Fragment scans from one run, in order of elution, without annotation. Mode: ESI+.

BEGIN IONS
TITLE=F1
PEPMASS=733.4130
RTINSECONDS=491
133.085 100
124.080 72
102.067 67
177.112 48
155.098 27
146.094 27
521.211 21
315.160 20
117.090 20
168.107 15
221.138 13
144.076 13
190.120 11
115.075 9
388.193 9
522.210 8
99.079 8
131.068 8
166.089 7
188.103 7
199.123 7
232.127 7
134.090 7
149.086 6
265.167 6
212.133 6
243.154 5
179.050 5
159.101 5
113.058 5
730.617 4
210.116 4
731.168 4
182.153 4
694.145 4
354.202 4
END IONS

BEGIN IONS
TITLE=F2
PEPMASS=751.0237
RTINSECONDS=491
133.085 100
102.066 57
124.080 55
177.113 45
146.093 27
144.077 22
117.089 18
155.099 15
168.107 12
166.090 10
190.119 9
131.071 8
199.125 8
221.137 7
134.088 6
111.072 6
115.074 5
749.429 5
175.098 5
113.059 5
210.115 5
188.103 5
161.118 4
748.929 4
716.914 4
716.402 4
147.098 4
232.129 4
716.144 4
99.080 4
215.130 4
193.112 3
715.909 3
716.664 3
265.167 3
207.785 3
END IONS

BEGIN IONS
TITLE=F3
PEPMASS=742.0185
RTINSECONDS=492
133.085 100
177.112 70
124.080 53
146.092 38
117.090 37
168.107 27
102.066 25
155.099 23
221.138 20
190.121 18
199.125 15
265.164 14
144.077 13
243.150 13
166.090 11
737.924 10
254.140 10
131.070 10
99.080 9
738.418 9
175.097 8
738.176 8
134.089 7
188.104 7
738.672 7
739.427 7
210.118 7
309.188 7
161.117 7
113.059 6
178.116 6
287.176 5
212.133 5
298.169 5
219.124 4
234.144 4
END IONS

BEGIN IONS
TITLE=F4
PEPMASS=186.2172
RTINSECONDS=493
97.968 100
163.086 76
128.938 42
115.054 40
128.062 40
100.929 30
141.038 30
109.101 27
112.059 25
141.070 25
118.966 24
105.069 23
183.092 22
128.965 21
167.083 21
181.065 19
95.085 19
184.094 19
166.082 17
106.064 17
107.084 16
126.967 16
182.899 16
108.083 16
138.034 16
111.985 15
165.065 15
96.939 15
110.963 15
124.002 15
116.061 14
129.069 14
117.977 13
142.980 13
180.092 13
109.074 13
END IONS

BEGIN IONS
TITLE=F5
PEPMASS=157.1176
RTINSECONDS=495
128.061 100
115.053 53
153.068 45
155.085 41
155.059 41
127.054 32
129.068 24
152.061 24
154.076 17
102.045 16
144.080 15
106.991 14
126.045 13
116.978 10
145.064 10
141.071 10
116.060 8
117.060 7
107.998 6
143.070 6
153.089 6
128.951 6
118.981 6
153.177 5
113.069 5
105.043 4
95.048 4
111.031 4
134.976 4
110.071 4
114.965 4
139.057 4
153.036 4
114.054 4
141.099 4
146.070 3
END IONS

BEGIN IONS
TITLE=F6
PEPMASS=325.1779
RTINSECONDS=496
120.080 100
325.180 69
117.068 42
166.088 17
152.946 11
121.084 11
131.085 7
115.054 6
129.071 6
118.070 6
168.918 6
103.055 4
312.285 4
120.110 4
149.062 3
152.967 3
119.087 3
287.056 3
309.979 3
157.065 3
128.067 3
154.942 3
168.997 3
281.985 3
261.179 3
153.893 2
167.089 2
131.049 2
272.032 2
280.242 2
310.158 2
141.093 2
224.186 2
END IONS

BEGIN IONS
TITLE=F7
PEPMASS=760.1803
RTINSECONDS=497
133.085 100
102.066 59
124.080 55
177.113 54
146.093 31
166.090 27
144.076 22
221.139 20
199.126 19
131.069 17
168.106 17
117.092 14
155.100 14
343.110 13
115.075 12
134.089 11
210.117 10
113.058 10
188.105 9
159.102 8
99.079 8
190.118 8
257.211 8
254.143 7
287.056 7
111.072 7
325.182 6
243.151 6
161.118 5
265.164 5
757.435 5
219.119 5
279.818 5
232.130 5
244.143 5
222.794 5
END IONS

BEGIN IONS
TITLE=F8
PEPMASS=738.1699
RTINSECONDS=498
133.086 100
124.079 70
177.112 42
102.066 39
146.093 28
287.056 27
117.090 24
144.077 21
210.116 18
155.097 17
188.103 15
166.090 14
113.058 13
168.106 12
288.058 10
232.129 10
325.182 9
190.120 9
162.907 8
254.143 8
221.139 7
343.111 7
164.092 7
221.118 6
325.002 6
178.109 6
175.095 6
296.170 6
111.069 6
99.080 6
122.063 5
131.069 5
199.122 5
206.774 5
134.089 5
103.070 4
END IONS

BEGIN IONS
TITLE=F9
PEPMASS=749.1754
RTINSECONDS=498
133.085 100
124.080 71
177.112 58
102.067 58
146.093 45
144.076 27
166.090 25
117.091 23
188.103 17
232.129 16
155.098 15
221.141 13
99.079 12
113.060 12
168.108 11
131.071 10
175.096 10
193.111 9
210.117 8
207.788 8
200.121 8
221.116 8
718.614 7
115.075 7
718.416 7
343.111 7
712.598 7
190.118 6
279.817 6
199.124 6
287.146 6
156.095 6
164.096 6
273.152 6
157.088 5
175.035 5
END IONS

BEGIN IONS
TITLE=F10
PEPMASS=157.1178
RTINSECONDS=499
128.062 100
129.069 50
115.054 41
127.053 39
153.070 36
155.060 36
152.061 31
155.085 31
154.075 29
116.059 15
139.053 12
104.055 10
113.958 9
105.045 8
117.070 8
141.068 8
116.976 7
130.069 7
125.036 7
100.941 6
121.062 6
106.994 6
118.076 5
143.086 5
112.977 5
117.056 5
142.082 5
135.951 4
103.052 4
101.038 4
128.946 4
101.999 4
126.048 4
131.045 4
99.020 4
112.956 4
END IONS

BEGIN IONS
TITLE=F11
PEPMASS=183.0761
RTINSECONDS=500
115.053 100
153.069 96
165.070 94
155.085 80
128.061 69
155.060 44
152.062 41
129.069 41
154.076 38
127.054 29
141.069 16
166.074 15
181.064 14
164.062 12
139.054 11
156.089 10
116.058 8
130.073 7
168.057 6
151.053 5
156.063 5
140.061 5
126.046 5
145.063 4
105.043 4
142.074 3
163.055 3
179.060 2
143.084 2
102.046 2
END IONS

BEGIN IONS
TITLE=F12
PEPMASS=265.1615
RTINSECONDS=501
166.074 100
191.084 82
105.033 76
117.066 60
192.093 49
155.083 45
104.052 41
105.043 41
115.053 39
165.069 39
220.088 36
116.058 33
164.067 32
129.069 31
135.026 28
121.028 27
143.078 27
152.057 27
153.068 27
199.038 27
129.007 26
198.040 25
193.100 24
119.084 23
130.074 22
137.022 22
239.039 22
117.000 20
204.089 20
120.079 20
172.031 20
124.014 18
149.009 18
95.064 18
97.098 18
142.072 18
END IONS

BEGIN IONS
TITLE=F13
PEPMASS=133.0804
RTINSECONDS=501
128.061 100
127.053 25
105.068 24
105.043 18
103.052 18
129.068 16
102.046 10
115.054 10
95.049 10
100.009 6
126.049 6
104.062 5
101.909 5
106.073 5
114.043 4
120.939 4
125.038 4
131.084 3
119.034 3
101.036 3
119.049 2
128.007 2
END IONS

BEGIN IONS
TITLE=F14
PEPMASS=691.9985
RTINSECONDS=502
133.085 100
177.112 56
124.080 49
102.067 40
146.093 38
493.198 30
221.139 27
117.090 24
155.098 23
168.107 22
188.103 20
199.125 19
144.077 17
166.090 16
265.165 16
190.120 13
99.079 12
293.114 12
494.202 11
210.116 11
243.151 11
271.134 10
254.141 9
131.070 9
232.129 8
212.132 8
134.089 8
175.097 6
183.080 6
178.114 6
115.074 6
309.192 6
223.073 5
276.156 4
113.059 4
287.175 4
END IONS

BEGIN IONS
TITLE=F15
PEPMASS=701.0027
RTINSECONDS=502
133.085 100
102.067 53
124.080 51
177.112 39
146.093 33
144.076 23
117.090 19
155.099 19
166.090 17
188.103 14
221.138 11
183.080 11
232.130 8
168.108 7
115.075 6
131.070 6
99.079 6
199.125 6
134.090 6
113.059 5
178.111 5
190.119 5
175.096 5
111.072 5
221.118 5
210.117 4
149.083 4
265.165 3
122.064 3
157.122 3
159.102 3
156.094 3
212.133 3
161.116 3
118.093 3
254.142 3
END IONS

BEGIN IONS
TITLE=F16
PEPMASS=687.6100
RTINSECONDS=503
133.085 100
102.066 63
124.080 52
177.112 39
146.093 28
144.077 25
166.090 17
155.099 16
168.106 14
117.091 13
188.102 12
221.138 9
99.079 9
210.115 8
232.130 7
190.120 6
199.125 6
113.059 5
131.070 5
178.112 5
183.080 5
115.075 5
254.143 4
111.072 4
134.089 4
222.136 4
212.134 4
244.147 4
157.122 3
175.095 3
149.085 3
159.103 3
375.195 3
271.131 3
156.094 3
265.164 2
END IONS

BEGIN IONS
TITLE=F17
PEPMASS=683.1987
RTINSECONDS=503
133.085 100
177.112 60
124.080 43
102.066 41
146.093 38
221.139 27
117.090 23
155.099 23
168.107 22
199.125 20
166.090 18
144.076 16
265.165 14
188.103 13
232.130 13
210.117 13
99.079 13
243.151 13
190.120 10
131.071 9
309.190 8
254.143 8
157.122 8
175.097 7
212.134 6
178.115 5
134.089 5
430.097 5
115.075 5
193.111 4
287.175 4
279.820 4
353.216 4
113.058 4
235.793 4
161.117 4
END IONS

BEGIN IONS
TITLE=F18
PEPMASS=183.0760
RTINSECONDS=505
155.085 100
165.070 94
153.069 85
115.053 77
128.061 63
129.068 46
154.077 41
155.060 34
152.062 31
183.080 31
127.053 25
141.069 18
156.089 16
181.065 14
166.075 14
164.062 9
139.054 9
116.058 8
97.967 6
126.046 6
156.064 6
105.044 5
168.059 4
140.062 4
130.074 4
126.965 4
145.065 3
143.086 3
163.053 3
142.074 2
128.962 2
150.046 2
END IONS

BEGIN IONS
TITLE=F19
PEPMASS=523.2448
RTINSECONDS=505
241.122 100
281.117 49
133.085 36
102.066 29
124.080 25
242.126 19
105.033 18
505.237 17
199.075 16
523.248 16
329.153 11
414.183 11
155.098 8
282.119 7
357.150 7
177.113 7
463.191 7
165.090 7
506.239 6
146.094 6
432.194 6
329.116 6
417.206 6
371.164 6
421.143 5
144.076 5
257.115 5
253.121 5
311.105 4
361.145 4
343.168 4
375.158 4
117.090 4
433.196 4
211.076 4
358.153 4
END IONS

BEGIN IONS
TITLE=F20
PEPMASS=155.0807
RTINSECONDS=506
128.061 100
115.053 89
153.069 79
129.069 54
127.054 52
152.062 49
126.045 18
102.046 16
151.054 9
130.069 8
129.047 8
141.068 7
106.990 7
103.053 6
113.070 6
105.044 6
96.043 6
100.943 5
130.048 5
117.067 5
106.049 4
116.975 4
139.051 4
151.120 4
116.085 4
116.060 4
120.044 4
152.091 3
108.045 3
100.009 3
114.073 3
101.037 3
145.066 3
99.072 3
109.082 3
127.941 3
END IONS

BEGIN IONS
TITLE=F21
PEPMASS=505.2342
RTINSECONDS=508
102.066 100
133.085 97
124.079 60
135.091 55
146.093 40
177.111 26
248.176 19
155.098 15
199.180 13
336.195 12
134.088 11
144.075 10
168.107 9
227.175 9
157.064 8
345.194 8
276.169 8
118.065 8
199.127 7
131.069 7
136.095 7
111.071 7
389.255 6
106.063 6
115.073 6
132.901 5
183.082 5
166.092 5
250.081 5
207.787 5
213.090 5
138.031 5
327.192 5
128.104 5
228.177 4
249.076 4
END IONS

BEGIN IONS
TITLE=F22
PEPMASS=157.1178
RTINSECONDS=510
128.062 100
129.069 48
153.071 33
115.054 27
155.061 23
154.072 21
100.991 20
103.052 20
106.991 18
155.082 18
106.052 18
100.942 17
142.076 16
113.073 16
143.074 15
127.054 14
126.998 13
139.055 12
97.969 11
124.966 11
108.995 10
114.970 10
118.091 10
144.080 10
104.058 9
112.955 9
140.149 9
95.047 8
111.053 8
99.022 7
112.942 7
120.957 7
141.068 7
127.077 6
116.061 5
117.057 5
END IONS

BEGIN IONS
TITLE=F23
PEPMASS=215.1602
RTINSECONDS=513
191.084 100
154.074 62
129.068 37
155.083 37
128.093 30
98.059 25
176.062 20
134.954 20
146.094 19
211.062 18
138.127 16
192.094 16
213.237 16
118.001 16
139.002 16
115.052 15
141.970 15
153.992 15
139.130 15
153.809 15
101.024 14
121.944 14
123.028 13
126.005 13
142.049 13
156.148 13
157.091 13
98.077 12
105.037 12
121.011 12
151.040 12
153.065 12
166.058 12
187.125 12
114.090 12
140.142 12
END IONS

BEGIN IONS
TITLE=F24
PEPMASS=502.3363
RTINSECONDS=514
133.085 100
102.066 93
124.080 73
177.112 30
155.098 22
146.094 19
144.076 10
168.107 9
131.068 9
113.057 8
131.048 6
166.090 6
157.065 5
115.074 5
188.102 4
178.114 4
174.072 4
199.126 4
349.185 4
247.057 4
159.100 4
99.080 4
175.086 4
117.088 4
467.249 4
500.263 4
120.077 4
173.090 4
152.060 3
201.116 3
134.089 3
191.768 3
232.129 3
437.182 3
190.119 3
221.136 3
END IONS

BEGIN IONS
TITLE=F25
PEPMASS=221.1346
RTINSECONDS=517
191.086 100
134.956 55
192.090 48
146.959 29
132.960 19
202.077 19
114.003 19
114.046 18
165.055 18
127.931 17
172.008 17
96.021 16
152.951 16
117.070 15
204.031 15
103.010 14
203.041 14
172.090 14
126.966 13
103.053 12
139.055 12
119.058 11
119.087 11
131.969 11
116.931 11
95.084 10
133.962 10
150.956 10
204.093 10
123.006 10
147.051 10
218.067 10
101.000 10
128.962 10
117.952 9
143.056 9
END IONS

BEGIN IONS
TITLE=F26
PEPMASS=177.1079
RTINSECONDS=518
128.061 100
129.068 58
115.053 58
106.063 52
117.070 50
101.001 44
120.080 28
103.054 25
155.061 24
121.075 15
112.040 15
164.092 14
121.088 14
105.043 13
148.020 13
148.122 13
106.029 12
116.056 12
132.042 12
136.052 12
135.119 11
131.087 11
138.117 11
158.096 10
98.992 10
134.977 10
137.077 9
147.023 9
117.096 9
120.094 9
136.114 9
144.981 9
101.038 8
107.070 8
131.013 8
145.058 8
END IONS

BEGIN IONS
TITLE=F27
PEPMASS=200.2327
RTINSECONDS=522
98.059 100
154.072 46
169.133 34
115.053 26
100.074 24
155.087 18
113.963 16
116.976 16
197.127 15
142.040 13
106.997 12
114.049 12
126.079 12
155.056 12
198.138 12
112.029 11
141.138 11
153.065 11
128.058 10
128.953 10
190.077 10
189.073 10
129.074 10
127.086 9
183.983 9
129.025 9
135.943 9
107.066 8
126.038 8
133.057 8
152.059 8
117.070 8
162.973 8
105.032 8
109.074 8
124.111 8
END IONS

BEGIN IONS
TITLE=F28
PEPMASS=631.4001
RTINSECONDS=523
133.085 100
102.066 63
124.080 48
177.112 36
327.197 34
146.093 30
144.076 21
166.090 18
117.091 15
188.103 14
155.099 12
99.079 12
168.106 11
221.139 10
131.069 9
328.200 8
115.075 7
190.120 7
113.059 7
111.072 6
157.122 6
210.116 5
232.130 5
175.096 5
265.166 4
134.088 4
192.123 4
178.114 4
254.142 3
199.124 3
627.359 3
151.084 3
159.103 3
199.095 3
258.164 2
375.195 2
END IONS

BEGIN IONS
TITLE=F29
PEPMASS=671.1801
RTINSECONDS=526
133.085 100
102.066 66
124.080 65
177.113 44
255.138 42
213.092 38
671.181 30
166.090 28
146.093 26
144.077 25
155.099 23
117.090 21
113.059 20
214.138 20
188.103 19
99.079 18
293.086 16
280.178 15
115.073 14
277.097 14
178.112 12
210.113 12
256.144 11
394.418 11
644.562 11
138.031 11
254.144 11
199.095 11
668.782 10
627.046 10
243.118 10
292.125 9
668.183 9
546.809 9
668.993 9
441.125 8
END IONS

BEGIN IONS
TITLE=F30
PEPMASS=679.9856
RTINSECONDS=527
133.085 100
102.067 73
124.080 54
177.111 43
255.139 42
166.091 29
155.099 29
679.989 28
210.118 26
146.095 23
144.077 22
221.140 22
213.091 21
115.076 21
99.079 20
157.064 20
188.102 20
254.142 18
263.146 16
196.087 16
168.108 14
117.090 14
151.087 13
677.194 12
132.099 12
199.128 12
199.092 12
676.979 12
131.067 11
253.152 10
265.168 10
665.698 10
201.112 10
111.074 9
132.060 9
157.122 9
END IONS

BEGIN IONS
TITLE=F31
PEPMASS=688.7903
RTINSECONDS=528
133.085 100
124.079 52
102.067 38
177.112 28
146.094 28
166.091 24
255.138 21
213.091 19
157.065 17
117.089 17
188.104 15
131.069 13
144.076 13
134.088 13
155.098 11
157.122 11
168.108 10
115.075 9
99.079 8
139.033 7
221.117 7
221.136 7
218.098 7
686.395 7
135.042 7
210.113 5
653.367 5
152.058 5
182.057 5
212.132 5
236.151 5
688.789 5
302.192 5
309.191 5
175.086 5
196.083 5
END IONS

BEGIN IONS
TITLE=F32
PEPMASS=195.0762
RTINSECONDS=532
152.062 100
165.071 93
98.058 50
124.113 35
150.093 34
166.077 32
128.060 28
164.108 27
141.069 25
115.054 24
177.067 23
151.054 22
108.078 21
120.080 20
107.048 19
169.133 19
167.085 18
153.067 16
195.074 16
107.009 16
105.068 15
154.073 15
191.119 15
136.113 14
176.062 13
163.088 13
122.083 13
193.133 12
181.067 12
178.077 11
117.070 11
103.053 10
176.107 10
166.107 10
114.092 10
191.085 9
END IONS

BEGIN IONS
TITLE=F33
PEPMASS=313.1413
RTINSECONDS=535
135.091 100
313.144 65
295.135 59
155.084 46
169.030 37
118.063 35
100.109 25
106.063 24
129.068 22
171.008 19
117.070 18
296.138 17
129.034 12
248.176 12
116.967 12
129.128 12
136.974 12
119.085 10
120.092 10
199.181 10
201.051 10
203.158 10
183.079 9
117.054 9
138.058 9
170.032 9
239.186 9
261.929 9
292.088 9
147.120 9
156.892 9
157.065 9
267.136 9
133.098 8
141.013 8
255.167 8
END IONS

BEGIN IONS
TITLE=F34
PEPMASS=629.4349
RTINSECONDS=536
133.085 100
102.066 78
124.080 56
135.091 39
177.112 34
146.093 33
248.176 32
276.171 31
241.191 28
117.091 23
389.255 21
403.271 18
213.196 18
516.353 17
227.176 16
168.108 16
155.099 15
354.274 14
144.076 12
629.437 12
100.111 12
199.181 10
166.090 9
131.070 8
99.080 7
190.119 7
115.075 7
309.253 7
242.197 7
601.439 6
113.058 6
199.126 6
221.140 6
290.187 6
188.104 6
175.095 6
END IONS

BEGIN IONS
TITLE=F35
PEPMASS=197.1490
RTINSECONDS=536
98.058 100
124.110 55
154.072 37
107.048 37
164.106 29
169.132 23
100.942 22
153.068 22
155.079 21
193.133 21
127.053 17
128.061 16
135.042 16
152.063 15
115.054 15
178.079 14
126.049 14
136.073 14
97.029 13
120.082 13
95.059 10
166.071 10
105.032 10
151.132 10
165.110 10
107.082 10
99.063 9
109.052 9
127.973 9
173.064 9
180.098 9
194.070 9
141.138 9
100.074 8
151.095 8
133.088 8
END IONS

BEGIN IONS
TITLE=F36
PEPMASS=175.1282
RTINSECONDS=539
128.061 100
115.053 51
101.002 40
127.055 37
157.065 36
117.067 35
116.059 29
129.067 23
155.057 22
164.990 21
139.001 17
149.123 16
105.047 16
97.993 15
156.065 15
145.074 15
101.945 14
134.952 14
150.046 14
142.107 13
114.950 12
140.983 12
143.948 12
118.063 11
100.079 10
136.097 10
149.029 10
108.081 10
158.067 10
159.072 10
165.039 10
172.959 10
103.005 9
105.071 9
106.046 9
158.963 9
END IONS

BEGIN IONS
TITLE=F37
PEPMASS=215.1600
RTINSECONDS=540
107.049 100
154.074 62
152.063 60
98.060 57
191.086 49
165.071 41
115.054 35
101.029 32
167.088 31
115.095 29
176.062 28
155.062 27
114.089 24
132.937 24
136.074 24
158.073 23
171.005 23
211.145 23
116.048 22
138.126 22
189.073 22
202.077 22
103.054 22
132.087 22
175.087 22
141.071 21
115.035 20
177.021 20
104.065 19
168.960 19
103.030 18
119.930 18
149.044 18
213.095 18
157.074 18
166.072 17
END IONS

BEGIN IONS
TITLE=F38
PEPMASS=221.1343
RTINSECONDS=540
191.086 100
192.094 48
134.955 35
95.083 23
129.034 23
193.095 21
204.090 18
133.948 16
97.966 16
114.962 16
101.948 15
131.050 15
170.020 15
121.063 15
105.045 14
109.100 14
135.955 14
205.128 14
135.015 13
119.057 13
153.006 13
163.084 13
118.923 12
165.066 12
132.989 12
116.001 12
167.082 12
104.926 11
126.960 11
155.956 11
149.030 11
111.045 10
114.946 10
118.045 10
132.962 10
213.017 10
END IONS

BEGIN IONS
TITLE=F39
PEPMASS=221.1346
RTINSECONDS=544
191.086 100
192.090 31
134.956 25
111.045 19
190.078 16
135.043 15
181.120 15
140.040 13
203.086 12
104.995 11
202.076 10
97.007 9
119.049 9
107.000 9
124.033 9
130.075 9
115.054 8
131.040 8
196.031 8
116.080 8
118.042 8
137.932 8
147.113 7
128.981 7
103.004 7
135.962 7
162.089 7
122.027 7
121.064 6
152.061 6
95.084 6
119.088 6
126.052 6
140.025 6
150.950 6
169.995 6
END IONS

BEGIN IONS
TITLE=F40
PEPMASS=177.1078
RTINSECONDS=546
128.061 100
101.002 80
115.053 57
117.072 53
135.089 36
174.121 31
155.063 27
103.052 24
97.988 22
105.044 21
120.080 20
129.069 20
127.058 19
161.104 19
161.120 19
106.997 18
150.973 18
116.058 17
153.927 16
156.065 16
120.953 16
132.881 16
168.906 16
100.028 15
159.068 15
119.077 14
134.956 14
102.004 14
118.071 14
121.086 14
132.101 14
158.104 14
113.961 13
121.073 13
150.951 12
116.967 12
END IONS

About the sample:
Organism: Photorhabdus or Xenorhabdus
Mass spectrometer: impact
Preparation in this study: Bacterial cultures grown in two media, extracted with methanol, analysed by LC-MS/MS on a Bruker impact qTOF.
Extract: methanol
Method: Bruker impact qTOF LC-MS/MS
Material: bacterial culture extract
Project: PhotoXeno Thai screen
